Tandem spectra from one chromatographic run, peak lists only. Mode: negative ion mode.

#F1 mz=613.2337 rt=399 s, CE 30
(613.2324,26), (577.2121,27), (444.1655,22), (435.1850,65), (387.1650,34), (361.1472,29), (250.9664,20), (156.9577,19), (116.9281,100), (100.9336,94)

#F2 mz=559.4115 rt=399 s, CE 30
(277.2176,100), (253.0930,10)

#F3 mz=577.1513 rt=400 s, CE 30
(577.1522,25), (299.0445,21), (277.2173,12), (243.0183,10), (225.0074,100), (206.9968,11), (164.9861,26), (152.9859,12), (148.9911,8), (125.0241,7)

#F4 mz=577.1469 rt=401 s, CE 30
(299.0445,24), (277.2174,12), (243.0183,9), (225.0075,100), (206.9971,10), (182.9970,5), (164.9861,24), (152.9861,12), (148.9912,7), (125.0242,7)

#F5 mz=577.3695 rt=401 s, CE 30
(577.3694,5), (299.0445,22), (277.2172,12), (243.0183,10), (225.0075,100), (206.9970,11), (164.9860,24), (152.9859,12), (148.9909,7), (125.0240,8)

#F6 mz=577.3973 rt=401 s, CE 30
(299.0444,22), (277.2174,11), (243.0180,9), (225.0074,100), (206.9968,10), (182.9966,5), (164.9859,26), (152.9861,13), (148.9912,7), (125.0240,7)

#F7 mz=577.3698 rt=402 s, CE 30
(577.3694,7), (299.0445,23), (277.2176,12), (243.0181,10), (225.0074,100), (206.9969,11), (164.9861,28), (152.9857,12), (148.9913,9), (125.0241,6)

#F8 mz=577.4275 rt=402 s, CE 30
(299.0444,22), (277.2175,12), (243.0181,10), (225.0075,100), (206.9972,11), (182.9967,6), (164.9860,26), (152.9859,12), (148.9908,8), (125.0240,7)

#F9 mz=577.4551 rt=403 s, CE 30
(577.4548,6), (299.0450,23), (277.2178,13), (243.0182,9), (225.0076,100), (206.9968,10), (164.9862,27), (152.9860,13), (148.9910,8), (125.0241,7)

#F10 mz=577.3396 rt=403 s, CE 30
(299.0443,22), (277.2171,13), (243.0180,10), (225.0075,100), (206.9968,11), (182.9967,5), (164.9860,26), (152.9860,13), (148.9910,8), (125.0240,7)

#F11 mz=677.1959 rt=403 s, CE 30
(677.1942,61), (577.2130,54), (575.2533,49), (279.2314,57), (277.2169,66), (225.0087,74), (220.9213,42), (156.9594,81), (152.9859,100), (116.9284,95)

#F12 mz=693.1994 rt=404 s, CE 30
(693.2002,100), (657.1792,58), (577.2678,27), (523.1567,55), (514.1435,47), (497.1376,33), (324.9431,54), (262.9415,67), (225.0068,21), (116.9277,21)

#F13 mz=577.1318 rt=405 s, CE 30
(577.1343,9), (299.0445,22), (277.2173,13), (243.0180,10), (225.0074,100), (206.9967,11), (164.9860,25), (152.9859,11), (148.9911,7), (125.0240,6)

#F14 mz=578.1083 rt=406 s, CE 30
(300.0481,12), (299.0442,22), (278.2211,10), (243.0183,12), (226.0106,36), (225.0074,100), (206.9969,9), (164.9861,25), (152.9858,15), (125.0242,9)

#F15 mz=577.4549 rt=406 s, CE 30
(577.4543,6), (299.0443,21), (277.2175,12), (243.0181,10), (225.0074,100), (206.9967,11), (164.9861,26), (152.9861,13), (148.9911,8), (125.0239,8)

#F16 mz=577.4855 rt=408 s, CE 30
(299.0441,23), (277.2176,14), (243.0178,10), (225.0075,100), (206.9968,12), (182.9971,6), (164.9860,28), (152.9861,13), (148.9910,9), (125.0239,7)

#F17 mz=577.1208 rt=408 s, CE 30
(299.0443,22), (277.2176,12), (243.0181,10), (225.0075,100), (206.9967,11), (182.9966,5), (164.9862,24), (152.9860,11), (148.9911,7), (125.0242,7)

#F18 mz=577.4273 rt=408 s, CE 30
(299.0444,22), (277.2175,13), (243.0179,9), (225.0074,100), (206.9970,11), (182.9970,6), (164.9861,27), (152.9862,12), (148.9910,8), (125.0242,8)

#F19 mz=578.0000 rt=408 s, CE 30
(300.0479,10), (299.0448,20), (278.2206,11), (243.0176,8), (226.0106,33), (225.0074,100), (206.9964,10), (164.9862,27), (152.9861,15), (148.9912,9)

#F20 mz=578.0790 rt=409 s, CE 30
(300.0478,10), (299.0444,19), (278.2207,11), (243.0181,9), (226.0110,30), (225.0075,100), (206.9970,10), (164.9864,26), (152.9860,13), (148.9913,7)

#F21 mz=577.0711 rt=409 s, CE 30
(299.0444,22), (277.2176,13), (243.0179,9), (225.0075,100), (206.9970,10), (182.9968,5), (164.9860,26), (152.9860,12), (148.9910,7), (125.0239,8)

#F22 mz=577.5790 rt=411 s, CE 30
(299.0450,25), (277.2173,12), (225.0076,100), (206.9973,12), (164.9859,31), (152.9861,12), (148.9913,10), (134.9752,5), (125.0240,8), (122.9752,5)

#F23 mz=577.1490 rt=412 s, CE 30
(577.1505,16), (299.0446,25), (277.2177,10), (225.0074,100), (206.9967,11), (164.9860,28), (152.9859,11), (148.9911,8), (134.9753,4), (125.0240,8)

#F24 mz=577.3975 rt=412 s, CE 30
(577.3982,5), (299.0446,26), (277.2177,11), (225.0076,100), (206.9970,11), (164.9861,30), (152.9861,12), (148.9910,9), (134.9754,5), (125.0241,7)

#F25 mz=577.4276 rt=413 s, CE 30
(577.4269,6), (299.0448,26), (277.2174,10), (225.0075,100), (206.9969,10), (164.9860,28), (152.9860,11), (148.9911,9), (134.9756,4), (125.0241,9)

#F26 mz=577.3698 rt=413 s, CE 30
(577.3695,8), (299.0443,24), (277.2176,11), (225.0075,100), (206.9969,10), (164.9862,31), (152.9861,11), (148.9912,9), (134.9754,5), (125.0239,8)

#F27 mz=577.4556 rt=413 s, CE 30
(577.4561,8), (299.0444,27), (277.2177,11), (225.0074,100), (206.9969,10), (164.9862,32), (152.9859,13), (148.9912,9), (134.9756,5), (125.0239,8)

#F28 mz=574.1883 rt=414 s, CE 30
(574.1925,38), (538.1638,39), (483.1512,100), (466.1421,35), (465.1378,38), (400.2268,38), (279.2326,32), (206.9154,24), (178.8840,23), (164.9044,25)

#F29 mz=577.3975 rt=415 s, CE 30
(299.0446,25), (277.2175,10), (225.0075,100), (206.9970,11), (164.9862,29), (152.9858,12), (148.9911,10), (134.9752,5), (125.0241,9), (122.9752,4)

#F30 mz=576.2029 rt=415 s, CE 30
(540.1849,19), (516.1603,29), (379.2857,100), (279.2349,34), (259.9434,20), (205.9105,14), (178.8854,31), (164.9047,26), (152.9951,95), (148.9094,8)

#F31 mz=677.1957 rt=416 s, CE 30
(677.2033,100), (577.2774,68), (435.1867,40), (225.0083,42), (206.9052,25), (176.8945,37), (164.9866,45), (122.9751,60), (116.9275,90)

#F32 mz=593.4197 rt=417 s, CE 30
(413.2099,9), (315.0488,31), (277.3290,3), (277.2175,100), (241.0120,49), (223.0011,3), (153.0650,2), (152.9955,58)

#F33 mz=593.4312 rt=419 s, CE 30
(593.4274,2), (413.2103,11), (315.0490,26), (277.3079,2), (277.2177,100), (241.0120,45), (223.0006,3), (153.0734,2), (152.9955,49)

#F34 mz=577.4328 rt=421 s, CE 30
(577.4326,8), (299.0441,25), (277.2180,10), (225.0074,100), (206.9966,12), (164.9859,38), (152.9858,11), (148.9913,6), (134.9756,6), (125.0242,8)

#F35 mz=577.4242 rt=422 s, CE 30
(577.4312,19), (299.0448,30), (277.2164,10), (225.0074,100), (206.9966,13), (164.9861,30), (152.9865,13), (148.9907,9), (134.9753,5), (125.0242,7)

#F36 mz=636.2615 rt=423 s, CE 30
(578.2742,7), (116.9282,100)

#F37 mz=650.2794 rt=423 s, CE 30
(130.9430,100), (100.9336,62)

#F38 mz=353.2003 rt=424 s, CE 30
(353.2021,100), (191.0524,10)

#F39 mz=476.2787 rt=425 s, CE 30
(279.2333,100)

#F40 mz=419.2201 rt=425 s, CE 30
(406.6948,3), (251.2014,100)

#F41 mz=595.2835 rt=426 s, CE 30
(595.2817,100), (317.0542,21), (279.2239,86), (278.2219,41), (277.2189,50), (242.9423,17), (242.0137,32), (152.9962,92)

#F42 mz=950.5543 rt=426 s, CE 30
(431.2206,100), (152.9954,19)

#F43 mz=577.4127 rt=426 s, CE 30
(577.4120,12), (299.0468,26), (225.0077,100), (206.9966,17), (164.9868,28), (152.9857,10), (148.9910,10), (134.9750,7), (125.0240,11), (122.9752,8)

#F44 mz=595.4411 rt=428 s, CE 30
(333.0591,4), (315.0490,35), (279.3308,3), (279.2332,88), (259.0213,3), (241.0117,37), (223.0013,16), (171.0072,3), (153.0683,3), (152.9955,100)

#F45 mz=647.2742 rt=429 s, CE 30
(579.2848,100)

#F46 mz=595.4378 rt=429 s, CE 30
(333.0594,3), (315.0492,37), (279.3354,5), (279.2331,97), (259.0234,3), (241.0120,38), (223.0011,21), (171.0063,3), (152.9954,100)

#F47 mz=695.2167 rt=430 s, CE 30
(695.2122,100), (659.1977,61), (525.1757,54), (516.1657,53), (499.1594,61), (324.9436,49), (262.9441,26), (152.9973,65)

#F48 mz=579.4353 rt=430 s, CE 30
(579.4283,18), (299.0446,21), (279.2331,13), (243.0189,11), (225.0074,100), (206.9970,12), (164.9862,26), (152.9862,11), (148.9910,8), (125.0239,6)

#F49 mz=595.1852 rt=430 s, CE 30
(333.0594,4), (315.0488,36), (279.2331,92), (259.0226,3), (241.0119,39), (223.0016,19), (171.0057,4), (153.0818,2), (152.9955,100)

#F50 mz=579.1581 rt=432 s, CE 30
(299.0439,25), (279.2332,14), (243.0184,10), (225.0076,100), (206.9967,11), (164.9862,19), (152.9863,11), (148.9908,8), (125.0241,6), (122.9758,4)

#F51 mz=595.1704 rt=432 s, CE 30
(333.0598,3), (315.0488,38), (279.2332,90), (259.0227,3), (241.0120,39), (223.0013,17), (171.0061,4), (152.9955,100)

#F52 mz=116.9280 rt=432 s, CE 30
(100.9269,100)

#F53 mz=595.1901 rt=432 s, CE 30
(333.0591,4), (315.0491,38), (279.2333,100), (259.0233,4), (241.0121,39), (223.0014,17), (171.0062,4), (153.0816,2), (152.9956,100)

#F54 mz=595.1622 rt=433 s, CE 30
(333.0598,3), (315.0490,38), (279.2332,90), (259.0223,4), (241.0121,40), (223.0014,16), (171.0058,4), (152.9956,100)

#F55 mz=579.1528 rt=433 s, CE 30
(579.1525,15), (299.0448,24), (279.2330,14), (243.0191,8), (225.0074,100), (206.9966,8), (164.9859,22), (152.9860,10), (148.9912,8), (125.0246,7)

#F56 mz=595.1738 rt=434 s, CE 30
(333.0596,3), (315.0490,38), (279.3499,2), (279.2332,93), (259.0228,3), (241.0119,39), (223.0014,17), (171.0062,4), (152.9956,100)

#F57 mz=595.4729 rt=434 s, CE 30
(333.0596,4), (315.0489,36), (279.3361,5), (279.2332,97), (259.0228,3), (241.0118,39), (223.0013,18), (171.0062,2), (153.0690,2), (152.9955,100)

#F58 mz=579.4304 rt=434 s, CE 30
(579.4308,21), (299.0453,25), (279.2338,16), (243.0181,9), (225.0075,100), (206.9965,10), (164.9859,24), (152.9870,8), (148.9913,7), (125.0243,7)

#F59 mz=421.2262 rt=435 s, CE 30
(291.0888,100)

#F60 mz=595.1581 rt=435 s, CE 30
(333.0593,3), (315.0490,38), (279.3321,2), (279.2332,90), (259.0222,3), (241.0119,40), (223.0013,16), (171.0061,4), (152.9956,100)

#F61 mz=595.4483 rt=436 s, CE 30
(333.0600,3), (315.0489,38), (279.3377,2), (279.2331,94), (259.0229,3), (241.0120,39), (223.0013,16), (171.0065,3), (153.0698,2), (152.9955,100)

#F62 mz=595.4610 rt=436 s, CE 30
(333.0588,3), (315.0492,37), (279.3463,3), (279.3316,3), (279.2333,97), (259.0229,4), (241.0120,38), (223.0015,18), (171.0065,4), (152.9955,100)

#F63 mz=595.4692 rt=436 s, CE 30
(333.0599,3), (315.0492,35), (279.3435,2), (279.3315,3), (279.2333,98), (259.0216,3), (241.0124,38), (223.0015,17), (171.0064,4), (152.9956,100)

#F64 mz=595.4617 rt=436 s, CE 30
(333.0588,3), (315.0491,40), (279.3354,5), (279.2331,95), (259.0226,3), (241.0121,38), (223.0011,18), (171.0058,4), (153.0692,3), (152.9955,100)

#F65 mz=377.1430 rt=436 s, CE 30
(315.1410,5), (116.9282,100), (100.9326,19)

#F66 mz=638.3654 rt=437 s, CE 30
(638.3652,33), (361.1460,11), (360.1404,100), (343.1357,11), (342.1278,15), (316.1501,4), (277.2143,11)

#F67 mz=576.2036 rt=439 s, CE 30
(576.2033,44), (558.1952,28), (540.1834,42), (485.1671,100), (468.1633,58), (467.1553,37), (466.1447,40), (402.2443,29), (280.2365,26), (164.9051,54)

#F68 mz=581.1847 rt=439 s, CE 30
(581.1838,80), (473.1385,36), (278.9381,60), (277.2179,100), (236.9271,85), (235.9189,37), (227.0036,56), (206.9156,61), (152.9949,40), (100.9332,38)

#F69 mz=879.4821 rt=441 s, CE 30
(445.2378,21), (433.2370,100), (277.2178,14), (152.9953,34)

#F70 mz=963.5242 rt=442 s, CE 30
(481.3737,2), (481.2578,100), (253.2178,8), (245.0426,10)

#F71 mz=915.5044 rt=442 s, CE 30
(481.3986,3), (481.3795,3), (481.2581,100), (447.2479,2), (253.2162,12), (245.0435,12)

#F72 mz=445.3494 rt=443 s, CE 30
(277.2176,100), (185.0226,3)

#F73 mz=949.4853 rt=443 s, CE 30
(949.4869,25), (481.4013,4), (481.3741,3), (481.2582,100), (445.2359,8), (277.2144,3), (253.2158,12), (245.0425,22), (227.0327,2)

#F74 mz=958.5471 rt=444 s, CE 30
(481.2583,38), (476.4331,2), (476.4157,3), (476.2794,100), (253.2181,3), (245.0419,3)

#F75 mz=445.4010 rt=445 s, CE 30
(277.2176,100), (185.0219,3)

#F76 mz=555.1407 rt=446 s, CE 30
(299.0447,21), (255.2329,13), (243.0182,11), (225.0076,100), (206.9972,10), (182.9967,5), (164.9861,25), (152.9860,11), (148.9911,8), (125.0243,8)

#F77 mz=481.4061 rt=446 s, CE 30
(253.2171,20), (245.1382,2), (245.0434,100), (171.0063,16), (152.9956,67)

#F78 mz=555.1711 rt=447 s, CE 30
(555.1679,17), (299.0447,23), (255.2330,14), (243.0181,9), (225.0077,100), (206.9967,11), (164.9862,26), (152.9860,13), (148.9912,7), (125.0238,6)

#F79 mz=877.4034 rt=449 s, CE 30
(877.4046,24), (715.3724,100), (541.3171,31), (431.2197,4), (179.0352,14), (173.0453,15), (161.0230,6), (135.0457,5)

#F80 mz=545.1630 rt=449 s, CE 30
(527.1533,28), (267.9437,25), (250.9412,33), (210.9103,42), (194.9159,60), (193.9076,100), (178.9202,38), (178.8842,91), (167.0111,35), (164.9047,97)

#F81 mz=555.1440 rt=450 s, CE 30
(299.0442,23), (255.2332,13), (243.0177,9), (225.0076,100), (206.9966,10), (182.9970,5), (164.9862,25), (152.9861,12), (148.9911,7), (125.0241,7)

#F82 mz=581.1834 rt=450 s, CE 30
(581.1835,55), (473.1410,28), (277.2176,42), (236.9264,100), (206.9162,37), (178.8840,38), (172.9542,30), (171.0060,27), (152.9959,34), (116.9284,36)

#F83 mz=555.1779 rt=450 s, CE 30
(555.1795,11), (299.0443,23), (255.2330,13), (243.0185,10), (225.0074,100), (206.9967,11), (164.9859,26), (152.9860,12), (148.9912,8), (125.0240,7)

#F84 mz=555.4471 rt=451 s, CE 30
(555.4515,14), (299.0445,23), (255.2335,14), (243.0184,9), (225.0076,100), (206.9970,13), (164.9859,25), (152.9858,13), (148.9912,8), (125.0241,6)

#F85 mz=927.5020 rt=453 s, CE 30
(481.3813,3), (481.2580,100), (253.2182,5), (245.0438,7)

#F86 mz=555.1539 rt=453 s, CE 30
(299.0445,24), (255.2325,12), (243.0179,6), (225.0075,100), (206.9971,10), (164.9859,26), (152.9862,14), (148.9909,9), (134.9751,5), (125.0241,7)

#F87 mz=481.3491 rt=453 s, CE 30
(253.2175,24), (245.0433,95), (227.0326,9), (171.0062,17), (153.0819,2), (152.9956,100)

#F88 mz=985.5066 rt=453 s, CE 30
(985.5080,39), (555.2872,3), (481.2585,100), (253.2175,3), (245.0437,7)

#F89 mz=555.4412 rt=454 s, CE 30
(299.0448,22), (255.2334,12), (243.0178,5), (225.0075,100), (206.9969,12), (164.9863,26), (152.9863,12), (148.9913,9), (134.9753,4), (125.0242,8)

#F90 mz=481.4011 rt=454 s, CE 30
(253.2174,24), (245.0434,91), (227.0324,8), (171.0063,14), (152.9955,100)

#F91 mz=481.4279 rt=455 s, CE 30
(253.2174,23), (245.1379,2), (245.0434,86), (227.0327,8), (171.0062,17), (153.0793,2), (153.0704,2), (152.9956,100)

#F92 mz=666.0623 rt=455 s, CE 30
(666.0624,100), (481.2555,4), (353.2551,1)

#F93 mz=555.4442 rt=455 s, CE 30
(299.0444,28), (255.2329,12), (225.0073,100), (206.9966,10), (164.9863,28), (152.9857,12), (148.9907,8), (134.9753,4), (125.0240,9), (122.9754,5)

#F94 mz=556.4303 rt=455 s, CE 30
(556.4328,17), (300.0476,13), (299.0454,18), (256.2374,11), (226.0106,31), (225.0076,100), (165.9895,10), (164.9863,31), (152.9863,10), (148.9913,9)

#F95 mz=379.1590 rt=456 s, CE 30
(116.9281,100), (100.9333,12)

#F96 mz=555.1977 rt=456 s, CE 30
(299.0445,25), (255.2333,11), (225.0998,5), (225.0074,100), (206.9967,11), (164.9859,30), (152.9861,11), (148.9913,7), (134.9758,4), (125.0243,8)

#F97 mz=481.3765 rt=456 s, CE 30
(253.2174,24), (245.1504,2), (245.1383,2), (245.0433,90), (227.0327,9), (171.0061,16), (153.0820,2), (152.9955,100)

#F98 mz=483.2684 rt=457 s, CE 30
(255.2330,100), (247.0479,6), (246.0461,4), (245.0428,8), (171.0063,2), (154.9997,4), (153.9983,3), (152.9953,16)

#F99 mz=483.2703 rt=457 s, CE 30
(255.2331,100), (247.0484,4), (246.0468,2), (245.0427,4), (152.9957,11)

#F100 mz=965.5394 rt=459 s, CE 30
(483.3898,3), (483.2739,95), (482.2604,13), (481.4051,2), (481.3758,4), (481.2580,100), (255.2322,9), (253.2181,4), (245.0426,5), (152.9951,4)

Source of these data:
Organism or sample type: Ipomoea batatas
Acquired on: Shimadzu LCMS-9030
Sample: extract: 80% methanol; method: reversed-phase C18, negative mode, Shimadzu LCMS-9030 qTOF; strain: Blesbok; material: leaves; chromatography: Reversed phase; Shim pack Velox C18 (100 x 2.1 mm, 2.7 um)
Dataset: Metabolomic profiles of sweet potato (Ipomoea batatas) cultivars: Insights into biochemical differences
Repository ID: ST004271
